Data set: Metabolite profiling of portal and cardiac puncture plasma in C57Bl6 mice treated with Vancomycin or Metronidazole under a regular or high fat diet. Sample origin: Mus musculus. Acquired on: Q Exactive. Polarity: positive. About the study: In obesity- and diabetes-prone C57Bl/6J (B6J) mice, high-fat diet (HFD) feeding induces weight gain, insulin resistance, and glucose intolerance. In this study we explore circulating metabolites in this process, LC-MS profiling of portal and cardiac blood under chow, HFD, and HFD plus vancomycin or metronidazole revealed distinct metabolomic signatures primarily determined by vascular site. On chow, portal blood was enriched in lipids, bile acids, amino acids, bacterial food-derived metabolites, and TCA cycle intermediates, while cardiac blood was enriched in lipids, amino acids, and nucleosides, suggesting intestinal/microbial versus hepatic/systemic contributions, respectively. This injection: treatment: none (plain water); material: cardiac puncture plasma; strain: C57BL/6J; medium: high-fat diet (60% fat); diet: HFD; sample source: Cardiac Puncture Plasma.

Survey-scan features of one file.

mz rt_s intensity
101.070 493 2.3e6
171.075 493 8.1e5
219.096 493 4.2e5
102.054 493 3.1e5
695.186 493 2.2e5
70.065 493 2.2e6
337.107 493 6.6e5
170.055 493 6.1e5
168.005 493 5.9e5
161.091 493 5.0e5
183.073 493 1.8e5
474.285 493 1.7e5
527.139 493 6.1e5
117.067 493 3.8e5
543.113 493 2.6e5
154.097 493 2.3e5
124.086 493 2.2e5
526.120 493 2.1e5
132.101 493 6.8e5
269.693 493 2.3e5
192.042 493 2.2e5
128.070 493 2.0e5
129.065 493 1.8e5
203.138 494 7.2e5
248.168 494 2.0e5
506.204 494 2.5e5
231.132 494 2.4e5
519.318 494 1.9e5
137.070 495 1.5e6
247.165 495 1.1e6
138.052 495 6.0e5
240.100 495 5.4e5
160.033 495 4.4e5
139.122 495 3.2e5
534.313 495 1.7e5
217.128 496 2.7e5
207.164 496 1.7e5
382.116 496 6.8e5
220.018 496 4.9e5
276.178 496 3.6e5
449.128 496 1.7e5
117.073 496 1.5e6
172.058 496 8.7e5
180.571 496 2.1e5
413.320 496 2.0e5
398.090 497 7.2e5
518.816 497 4.4e5
117.073 497 7.7e5
186.057 497 4.2e5
222.015 497 1.7e5
138.073 498 1.1e6
90.976 499 2.2e5
106.113 499 5.0e5
100.075 499 2.2e5
148.113 499 2.2e5
207.205 500 6.1e5
243.181 500 9.6e5
199.156 502 3.9e5
118.064 502 2.4e5
365.114 502 1.0e6
132.076 503 2.2e6
540.327 503 1.2e6
105.110 504 2.0e6
357.294 504 7.2e5
379.173 504 4.5e5
385.289 504 5.4e5
276.142 504 4.0e5
105.110 505 1.2e6
540.829 505 5.8e5
375.713 505 6.0e5
100.111 505 1.8e5
403.140 506 1.9e5
301.099 506 2.3e5
171.035 506 1.8e5
286.129 506 9.5e5
139.987 506 7.8e5
202.074 506 4.8e5
145.954 506 4.5e5
163.964 507 2.2e5
548.267 507 2.1e5
234.000 507 4.2e5
438.176 507 3.1e5
679.332 507 2.1e5
518.315 507 2.0e5
90.054 507 2.4e6
347.147 507 1.1e6
176.040 507 5.9e5
163.122 507 5.3e5
307.108 507 3.3e5
264.141 507 3.0e5
432.168 507 2.4e5
155.055 507 2.4e5
235.996 507 1.8e5
132.530 507 1.8e5
131.533 507 3.1e5
172.030 507 2.9e5
126.054 507 1.9e5
186.980 508 1.8e6
547.264 508 9.7e5
140.995 508 8.8e5
678.330 508 8.5e5
114.066 508 7.2e5
525.282 508 3.4e5
141.982 508 3.0e5
152.021 508 2.7e5
205.081 508 2.5e5
286.123 508 2.4e5
180.571 508 5.7e5
142.990 508 3.2e5
143.958 508 6.9e5
172.058 509 4.5e5
161.969 509 3.2e5
197.552 509 1.7e5
185.988 509 2.7e5
189.039 509 1.7e5
123.080 509 2.6e5
190.118 509 2.6e5
348.151 509 2.3e5
491.204 510 4.0e5
228.006 510 2.9e5
111.020 510 4.9e5
146.979 510 3.1e5
513.186 510 2.2e5
196.153 510 2.0e5
257.201 510 9.2e5
189.122 510 8.6e5
361.138 510 6.5e5
181.987 510 3.0e5
583.400 510 1.8e5
140.961 510 1.8e5
136.047 511 1.5e6
144.981 511 5.0e5
220.065 511 1.9e5
428.331 511 1.8e5
198.084 511 1.6e6
292.203 511 8.2e5
562.339 512 1.3e6
226.011 512 7.5e5
214.058 512 2.0e5
241.057 512 3.1e5
563.342 512 2.5e5
111.020 512 3.8e5
146.080 513 5.1e5
257.030 513 2.2e5
153.069 513 1.5e6
387.305 513 2.2e5
190.129 514 2.5e5
174.084 515 6.2e5
144.555 515 2.4e5
343.085 515 1.2e6
327.111 515 9.8e5
118.086 515 4.8e5
154.067 515 3.3e5
288.103 516 3.3e5
194.095 516 2.1e5
198.086 517 2.4e5
169.045 518 5.8e5
216.062 518 5.7e5
221.168 518 1.5e6
173.077 518 3.1e5
262.127 518 3.5e5
94.045 519 5.7e5
245.159 519 2.3e5
584.352 520 1.5e6
130.016 520 7.9e5
126.054 520 1.9e5
112.006 520 7.4e5
82.537 520 4.6e5
585.355 520 3.1e5
94.045 521 1.7e6
256.211 521 7.7e5
146.029 521 5.5e5
253.182 521 3.5e5
171.042 521 6.2e5
193.061 521 2.9e5
146.029 521 6.0e5
170.045 521 5.9e5
284.206 521 4.1e5
268.958 521 3.3e5
241.998 522 2.3e6
123.040 522 4.1e5
355.977 522 2.1e5
194.059 522 4.4e5
223.987 522 4.2e5
94.546 522 2.9e5
82.013 522 3.7e5
177.995 522 2.3e5
155.029 522 1.8e5
94.045 523 2.7e6
102.127 523 2.5e6
244.211 523 2.3e6
82.537 523 6.7e5
291.974 523 4.4e5
73.531 523 1.8e5
205.119 523 1.1e6
95.043 523 3.7e5
94.545 523 2.6e5
276.117 523 5.2e5
100.111 523 2.0e5
91.542 523 1.9e5
